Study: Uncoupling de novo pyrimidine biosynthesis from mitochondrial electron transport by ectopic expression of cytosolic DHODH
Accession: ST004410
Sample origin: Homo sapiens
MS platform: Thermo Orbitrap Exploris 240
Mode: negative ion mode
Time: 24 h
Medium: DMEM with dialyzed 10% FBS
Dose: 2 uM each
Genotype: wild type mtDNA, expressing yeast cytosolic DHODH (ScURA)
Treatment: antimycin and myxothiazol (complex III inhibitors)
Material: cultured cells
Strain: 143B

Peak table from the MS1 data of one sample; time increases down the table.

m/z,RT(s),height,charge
349.018,475,2.8e5,-
168.028,476,5.0e5,-
397.114,476,3.9e5,-
243.062,476,2.9e5,-
337.063,476,2.4e5,-
219.976,476,1.6e5,-
171.066,476,1.5e5,-
659.231,476,1.3e6,1
476.165,476,6.0e5,1
116.072,476,1.7e5,-
293.099,477,3.5e5,-
544.167,477,2.2e5,-
512.177,477,2.0e5,-
239.140,478,3.2e5,-
85.030,478,2.6e5,-
143.071,478,2.2e5,-
842.297,479,6.3e5,1
681.213,479,4.9e5,-
95.962,479,2.3e5,-
168.043,480,5.3e5,-
167.035,480,1.9e5,-
78.959,481,1.7e6,-
122.985,481,5.3e5,-
218.035,481,3.1e5,-
365.124,481,2.6e5,-
100.040,481,2.1e5,-
103.004,481,1.5e5,-
220.032,481,1.4e5,-
280.036,482,7.2e5,-
695.244,482,6.2e5,-
287.101,482,2.4e5,-
878.310,482,1.7e5,-
132.030,483,1.3e6,-
328.128,483,2.8e5,-
257.240,483,2.6e5,-
184.961,483,1.5e5,-
548.190,484,5.1e5,-
174.045,484,2.4e5,-
128.997,484,2.1e5,-
281.249,484,2.1e5,-
534.159,484,1.9e5,-
112.040,484,1.6e5,-
130.051,485,8.6e5,-
427.125,485,4.3e5,-
351.093,485,2.5e5,-
156.030,486,3.8e5,-
449.106,486,1.8e5,-
217.083,487,1.9e5,-
114.020,488,8.1e5,-
272.054,488,5.7e5,-
185.118,488,2.7e5,-
328.058,488,2.7e5,-
162.982,488,1.5e5,-
130.087,488,1.1e5,-
60.986,489,7.1e5,-
115.004,489,3.8e5,-
86.025,489,1.8e5,-
157.087,489,1.4e5,-
414.097,490,2.4e5,-
247.094,490,1.3e5,-
171.006,491,1.3e6,-
301.065,491,3.2e5,-
243.099,491,2.5e5,-
78.959,492,4.5e5,-
87.045,492,1.6e5,-
315.096,492,1.3e5,-
117.019,493,1.7e6,-
60.991,493,6.6e5,-
300.049,493,6.3e5,-
205.960,493,4.1e5,-
287.050,493,2.8e5,-
789.140,493,2.5e5,-
61.004,493,1.8e5,-
96.009,493,1.4e5,-
273.038,494,9.1e5,-
488.162,494,2.3e5,-
334.126,494,1.8e5,-
154.012,494,1.6e5,-
203.067,495,2.5e5,-
811.122,495,1.7e5,-
207.956,495,1.3e5,-
474.146,496,4.6e5,-
346.054,496,1.6e5,-
90.971,496,1.5e5,-
134.047,497,3.6e5,-
131.035,497,2.1e5,-
248.984,497,2.0e5,-
173.010,497,1.7e5,-
304.044,498,5.3e5,-
229.083,498,1.9e5,-
199.000,498,1.3e5,-
235.121,498,1.1e5,-
67.342,499,9.9e5,-
513.122,499,3.9e5,-
233.078,499,3.0e5,-
291.083,499,2.1e5,-
478.090,499,2.0e5,-
191.020,499,1.9e5,-
100.040,499,1.7e5,-
352.996,499,1.6e5,-
182.964,500,6.0e5,-
61.000,500,5.2e5,-
274.104,500,2.9e5,-
192.988,500,1.4e5,-
343.019,501,9.4e5,-
175.025,501,5.4e5,-
319.044,501,2.4e5,-
800.070,501,2.3e5,-
285.271,501,1.4e5,-
341.003,502,2.4e5,-
194.906,503,1.0e6,-
270.932,503,8.2e5,-
341.108,503,2.8e5,-
143.071,503,1.7e5,-
67.453,503,5.9e5,-
157.087,503,2.5e5,-
151.520,503,2.2e5,-
61.000,504,5.9e5,-
103.004,504,2.5e5,-
239.017,505,3.9e5,-
684.051,505,3.5e5,-
128.997,506,1.7e5,-
629.059,507,5.4e5,1
226.862,507,5.1e5,-
303.536,507,3.6e5,-
297.244,507,3.1e5,-
628.557,507,3.0e5,-
323.029,507,2.8e5,-
255.237,507,1.9e5,-
184.961,507,1.9e5,-
258.038,508,3.1e5,-
131.035,508,1.4e5,-
67.453,509,9.5e5,-
129.019,509,5.3e5,-
99.009,509,5.2e5,-
151.520,509,3.9e5,-
625.047,509,2.8e5,-
617.059,510,2.6e5,-
776.072,510,2.2e5,-
607.090,510,2.0e5,-
644.026,510,1.9e5,-
69.784,510,1.6e5,-
606.048,511,6.8e5,-
226.864,511,5.3e5,-
168.991,511,3.8e5,-
202.072,511,2.1e5,-
88.004,511,2.0e5,-
613.140,512,8.7e5,1
705.999,512,6.0e5,-
268.916,513,6.6e5,-
317.028,514,2.2e5,-
346.055,514,2.0e5,-
61.000,515,4.2e5,-
103.004,515,1.4e5,-
448.003,516,3.6e5,-
173.009,516,1.8e5,-
297.107,516,3.0e5,-
257.240,516,2.9e5,-
650.038,517,3.9e5,-
89.043,517,1.8e5,-
194.906,518,7.4e5,-
196.895,519,8.7e5,-
726.033,519,4.1e5,-
194.997,519,3.5e5,-
78.959,520,1.3e6,-
229.012,520,6.9e5,-
523.999,520,3.4e5,-
90.971,520,1.4e5,-
326.989,521,4.8e5,-
96.960,521,4.1e5,-
402.994,521,3.1e5,-
259.022,521,2.4e5,-
314.905,522,1.5e6,-
610.800,522,1.3e6,-
510.859,522,8.1e5,-
608.836,522,5.5e5,-
198.918,522,2.2e5,-
103.999,522,1.5e5,-
226.864,526,9.2e5,-
334.880,526,8.1e5,-
534.804,526,2.8e5,-
163.062,527,3.8e5,-
176.931,528,9.1e5,-
61.000,528,4.7e5,-
61.002,528,3.0e5,-
254.913,529,9.1e5,-
791.321,529,9.0e5,-
174.947,529,6.7e5,-
840.309,529,6.6e5,-
194.955,529,5.9e5,-
179.056,530,1.5e6,-
333.059,530,7.7e5,-
199.170,530,5.7e5,-
134.943,530,5.6e5,-
236.903,530,3.6e5,-
294.928,531,1.7e6,-
742.333,531,7.1e5,-
880.784,531,6.2e5,-
370.910,531,3.5e5,-
226.862,532,1.1e6,-
